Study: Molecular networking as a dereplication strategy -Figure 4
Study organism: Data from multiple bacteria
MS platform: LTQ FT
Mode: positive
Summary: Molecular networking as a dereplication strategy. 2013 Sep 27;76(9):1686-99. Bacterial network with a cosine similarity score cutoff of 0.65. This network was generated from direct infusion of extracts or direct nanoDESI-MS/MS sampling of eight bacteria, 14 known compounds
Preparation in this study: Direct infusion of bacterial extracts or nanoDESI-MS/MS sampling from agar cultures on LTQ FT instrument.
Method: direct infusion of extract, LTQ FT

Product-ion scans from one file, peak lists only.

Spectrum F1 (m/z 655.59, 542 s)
    m/z:350.22; abundance:65
    m/z:352.11; abundance:318
    m/z:433.86; abundance:79
    m/z:477.00; abundance:43
    m/z:492.23; abundance:74
    m/z:499.27; abundance:31
    m/z:523.28; abundance:110
    m/z:524.32; abundance:74
    m/z:527.28; abundance:188
    m/z:537.28; abundance:586
    m/z:557.23; abundance:57
    m/z:565.14; abundance:61
    m/z:582.49; abundance:59
    m/z:583.53; abundance:360
    m/z:595.18; abundance:32
    m/z:596.32; abundance:128
    m/z:624.28; abundance:117
    m/z:625.12; abundance:324
    m/z:636.40; abundance:285
    m/z:637.30; abundance:999
    m/z:638.10; abundance:224
    m/z:643.67; abundance:68

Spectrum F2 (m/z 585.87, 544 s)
    m/z:328.11; abundance:72
    m/z:357.23; abundance:76
    m/z:375.30; abundance:54
    m/z:423.16; abundance:121
    m/z:454.11; abundance:75
    m/z:457.12; abundance:106
    m/z:470.24; abundance:210
    m/z:509.21; abundance:98
    m/z:511.38; abundance:54
    m/z:525.15; abundance:231
    m/z:527.01; abundance:168
    m/z:539.25; abundance:814
    m/z:541.28; abundance:121
    m/z:549.33; abundance:54
    m/z:555.29; abundance:398
    m/z:555.99; abundance:218
    m/z:556.65; abundance:98
    m/z:567.26; abundance:999
    m/z:568.27; abundance:388
    m/z:569.67; abundance:123
    m/z:575.84; abundance:52
    m/z:576.56; abundance:173

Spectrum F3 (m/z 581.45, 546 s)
    m/z:296.23; abundance:22
    m/z:321.20; abundance:16
    m/z:324.25; abundance:54
    m/z:424.31; abundance:16
    m/z:425.14; abundance:283
    m/z:426.10; abundance:65
    m/z:426.68; abundance:18
    m/z:427.23; abundance:45
    m/z:451.17; abundance:104
    m/z:452.23; abundance:217
    m/z:453.31; abundance:437
    m/z:499.31; abundance:19
    m/z:507.33; abundance:15
    m/z:519.68; abundance:12
    m/z:526.29; abundance:13
    m/z:533.40; abundance:14
    m/z:537.10; abundance:16
    m/z:544.46; abundance:18
    m/z:545.06; abundance:53
    m/z:562.30; abundance:507
    m/z:563.41; abundance:999
    m/z:571.93; abundance:15

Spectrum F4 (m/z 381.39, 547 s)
    m/z:136.98; abundance:102
    m/z:218.91; abundance:999
    m/z:253.10; abundance:60
    m/z:282.32; abundance:57
    m/z:290.66; abundance:162
    m/z:291.35; abundance:41
    m/z:292.05; abundance:52
    m/z:299.39; abundance:65
    m/z:305.24; abundance:131
    m/z:310.18; abundance:57
    m/z:319.00; abundance:204
    m/z:335.12; abundance:101
    m/z:336.92; abundance:68
    m/z:345.18; abundance:56
    m/z:350.74; abundance:45
    m/z:351.26; abundance:194
    m/z:358.97; abundance:46
    m/z:363.10; abundance:734
    m/z:364.14; abundance:145
    m/z:365.42; abundance:98
    m/z:371.56; abundance:300
    m/z:372.35; abundance:258

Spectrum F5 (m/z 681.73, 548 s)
    m/z:489.27; abundance:41
    m/z:512.86; abundance:86
    m/z:519.32; abundance:80
    m/z:531.09; abundance:42
    m/z:553.36; abundance:171
    m/z:566.27; abundance:40
    m/z:581.91; abundance:44
    m/z:600.04; abundance:116
    m/z:609.18; abundance:46
    m/z:616.96; abundance:109
    m/z:620.09; abundance:53
    m/z:622.18; abundance:40
    m/z:637.49; abundance:103
    m/z:644.64; abundance:42
    m/z:650.64; abundance:49
    m/z:651.27; abundance:207
    m/z:662.35; abundance:381
    m/z:663.11; abundance:999
    m/z:663.80; abundance:528
    m/z:664.31; abundance:138
    m/z:666.45; abundance:47
    m/z:671.41; abundance:103

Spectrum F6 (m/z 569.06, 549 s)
    m/z:280.16; abundance:37
    m/z:281.09; abundance:42
    m/z:282.19; abundance:37
    m/z:309.12; abundance:78
    m/z:310.27; abundance:44
    m/z:311.27; abundance:60
    m/z:347.22; abundance:58
    m/z:382.18; abundance:29
    m/z:398.35; abundance:37
    m/z:407.21; abundance:116
    m/z:439.33; abundance:51
    m/z:440.35; abundance:48
    m/z:453.47; abundance:59
    m/z:486.95; abundance:27
    m/z:509.14; abundance:103
    m/z:525.31; abundance:49
    m/z:526.67; abundance:42
    m/z:532.32; abundance:51
    m/z:539.46; abundance:41
    m/z:550.32; abundance:999
    m/z:551.36; abundance:152
    m/z:559.44; abundance:48

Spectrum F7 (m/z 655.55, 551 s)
    m/z:380.46; abundance:108
    m/z:493.25; abundance:228
    m/z:511.18; abundance:90
    m/z:523.13; abundance:125
    m/z:525.19; abundance:171
    m/z:526.45; abundance:123
    m/z:537.27; abundance:309
    m/z:538.45; abundance:126
    m/z:542.05; abundance:123
    m/z:556.59; abundance:76
    m/z:563.14; abundance:74
    m/z:579.18; abundance:136
    m/z:590.40; abundance:67
    m/z:594.78; abundance:86
    m/z:596.24; abundance:128
    m/z:608.96; abundance:70
    m/z:611.26; abundance:272
    m/z:624.23; abundance:70
    m/z:636.37; abundance:370
    m/z:637.26; abundance:999
    m/z:639.13; abundance:81
    m/z:646.34; abundance:217

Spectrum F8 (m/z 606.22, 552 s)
    m/z:272.19; abundance:78
    m/z:353.23; abundance:79
    m/z:434.10; abundance:156
    m/z:434.62; abundance:84
    m/z:451.14; abundance:335
    m/z:452.23; abundance:73
    m/z:477.09; abundance:86
    m/z:491.07; abundance:78
    m/z:492.86; abundance:67
    m/z:504.27; abundance:70
    m/z:515.51; abundance:184
    m/z:517.29; abundance:84
    m/z:523.18; abundance:74
    m/z:524.33; abundance:77
    m/z:532.90; abundance:98
    m/z:560.35; abundance:110
    m/z:561.56; abundance:128
    m/z:570.32; abundance:78
    m/z:575.47; abundance:99
    m/z:587.27; abundance:999
    m/z:588.26; abundance:725
    m/z:588.98; abundance:158

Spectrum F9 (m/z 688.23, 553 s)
    m/z:363.14; abundance:56
    m/z:434.32; abundance:70
    m/z:459.28; abundance:78
    m/z:525.24; abundance:454
    m/z:548.26; abundance:90
    m/z:559.14; abundance:67
    m/z:573.30; abundance:144
    m/z:603.67; abundance:63
    m/z:606.22; abundance:109
    m/z:614.02; abundance:83
    m/z:615.15; abundance:95
    m/z:627.17; abundance:145
    m/z:628.13; abundance:65
    m/z:638.48; abundance:59
    m/z:643.34; abundance:190
    m/z:644.23; abundance:81
    m/z:657.21; abundance:56
    m/z:658.08; abundance:100
    m/z:669.31; abundance:999
    m/z:670.16; abundance:278
    m/z:670.70; abundance:228
    m/z:678.81; abundance:100

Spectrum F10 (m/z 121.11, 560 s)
    m/z:92.95; abundance:173
    m/z:93.82; abundance:59
    m/z:104.04; abundance:40
    m/z:108.79; abundance:999
    m/z:109.40; abundance:579
    m/z:115.91; abundance:15

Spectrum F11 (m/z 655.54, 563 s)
    m/z:373.13; abundance:37
    m/z:397.87; abundance:40
    m/z:445.32; abundance:44
    m/z:493.08; abundance:57
    m/z:523.01; abundance:134
    m/z:527.17; abundance:142
    m/z:537.33; abundance:116
    m/z:539.55; abundance:70
    m/z:554.41; abundance:131
    m/z:565.14; abundance:40
    m/z:582.45; abundance:63
    m/z:583.42; abundance:117
    m/z:604.68; abundance:60
    m/z:609.94; abundance:156
    m/z:610.46; abundance:66
    m/z:611.32; abundance:43
    m/z:624.35; abundance:145
    m/z:625.45; abundance:93
    m/z:636.26; abundance:322
    m/z:637.28; abundance:999
    m/z:639.95; abundance:39
    m/z:646.38; abundance:92

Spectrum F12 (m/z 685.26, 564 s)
    m/z:426.77; abundance:65
    m/z:442.09; abundance:29
    m/z:477.36; abundance:28
    m/z:513.32; abundance:42
    m/z:515.04; abundance:40
    m/z:522.30; abundance:197
    m/z:523.08; abundance:85
    m/z:537.45; abundance:22
    m/z:553.14; abundance:134
    m/z:569.64; abundance:21
    m/z:603.36; abundance:157
    m/z:624.49; abundance:58
    m/z:625.55; abundance:22
    m/z:640.50; abundance:67
    m/z:641.26; abundance:96
    m/z:654.25; abundance:307
    m/z:655.42; abundance:199
    m/z:666.20; abundance:999
    m/z:667.32; abundance:877
    m/z:668.35; abundance:98
    m/z:669.64; abundance:25
    m/z:675.56; abundance:165
